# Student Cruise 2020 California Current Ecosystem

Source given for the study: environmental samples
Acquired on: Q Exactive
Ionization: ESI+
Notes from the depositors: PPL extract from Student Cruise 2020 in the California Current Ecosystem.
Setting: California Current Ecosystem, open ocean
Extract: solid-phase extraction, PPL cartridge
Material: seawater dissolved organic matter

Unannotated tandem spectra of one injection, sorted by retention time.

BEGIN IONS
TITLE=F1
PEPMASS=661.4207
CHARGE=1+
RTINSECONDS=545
192.1382 100
162.1276 11
661.4233 11
95.0859 7
174.1276 6
643.4104 4
END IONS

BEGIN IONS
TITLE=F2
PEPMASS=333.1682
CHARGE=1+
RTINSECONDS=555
333.1684 100
315.1957 47
107.0859 35
171.1166 32
273.1489 31
145.1010 30
213.1276 30
315.1589 30
241.1219 29
119.0856 29
297.1852 29
185.1324 28
259.1333 28
157.1013 27
95.0497 27
301.1437 27
133.1012 26
105.0702 25
159.1172 25
121.1012 25
227.1429 24
109.0652 24
199.1122 24
93.0703 24
81.0704 24
273.1832 24
217.1225 22
255.1380 22
161.0960 22
135.0805 22
131.0856 21
287.2005 21
147.1167 21
173.1325 20
143.0854 20
121.0651 20
END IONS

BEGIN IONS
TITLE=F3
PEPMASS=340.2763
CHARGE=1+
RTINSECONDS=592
304.2998 100
340.2776 13
84.0813 12
END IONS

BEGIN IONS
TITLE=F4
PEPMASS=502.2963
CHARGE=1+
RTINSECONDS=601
95.0497 100
93.0704 95
95.0860 94
105.0702 87
119.0858 83
107.0858 79
81.0704 74
104.1073 74
133.1013 71
91.0547 65
421.1408 61
121.1018 60
109.0651 58
145.1014 58
157.1015 56
135.0807 50
79.0549 49
131.0857 49
175.1118 46
147.1167 44
159.1174 42
109.1014 41
111.0809 41
143.0856 39
121.0657 39
123.0810 37
149.0965 37
156.1022 36
169.1016 35
183.0388 34
85.0654 31
135.0445 31
171.1174 31
147.0807 30
173.1325 30
97.0653 30
END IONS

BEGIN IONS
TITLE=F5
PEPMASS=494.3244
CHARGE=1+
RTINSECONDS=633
494.3240 100
458.3475 97
160.0968 12
303.2084 10
232.1541 8
104.1073 5
95.0860 4
81.0705 3
109.1015 3
145.0495 2
192.1231 2
131.0339 2
END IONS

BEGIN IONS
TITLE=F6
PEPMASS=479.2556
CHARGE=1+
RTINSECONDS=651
251.0467 100
321.1249 45
391.2030 35
479.2509 12
109.1015 4
119.0858 2
145.1013 2
95.0859 2
81.0704 2
END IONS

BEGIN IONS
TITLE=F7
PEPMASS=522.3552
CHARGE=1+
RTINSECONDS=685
522.3553 100
486.3787 97
160.0968 13
331.2392 9
232.1542 8
104.1073 5
95.0861 3
81.0705 3
145.0495 3
192.1231 2
131.0339 2
END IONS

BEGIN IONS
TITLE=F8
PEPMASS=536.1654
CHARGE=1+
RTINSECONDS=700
299.0615 100
167.0553 29
149.0448 21
344.9760 17
281.0505 14
91.0579 14
415.0369 11
283.0303 8
359.0284 8
239.0950 8
225.0426 5
223.0635 4
500.3962 4
221.0844 3
104.1073 3
503.1051 2
END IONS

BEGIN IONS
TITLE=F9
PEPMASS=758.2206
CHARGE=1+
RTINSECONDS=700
299.0615 100
91.0578 37
359.0283 33
167.0554 30
239.0949 24
149.0448 23
225.0427 21
344.9762 14
281.0505 13
355.0697 13
415.0365 12
285.0096 10
221.0840 10
429.0892 9
283.0290 6
227.0221 5
342.9968 4
324.9872 4
503.1070 4
268.9791 3
341.0190 3
285.2429 3
END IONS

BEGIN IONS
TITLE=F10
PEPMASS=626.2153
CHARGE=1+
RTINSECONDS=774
355.0699 100
299.0616 71
91.0579 60
285.0095 56
223.0635 44
359.0284 38
225.0429 34
371.1012 25
268.9784 16
373.0804 15
429.0887 13
281.0509 10
167.0555 10
303.0196 10
227.0219 9
149.0450 7
283.0295 6
297.0825 6
341.0170 4
342.9960 4
266.9992 3
114.0738 3
445.1207 3
93.0371 2
239.0955 2
324.9856 2
END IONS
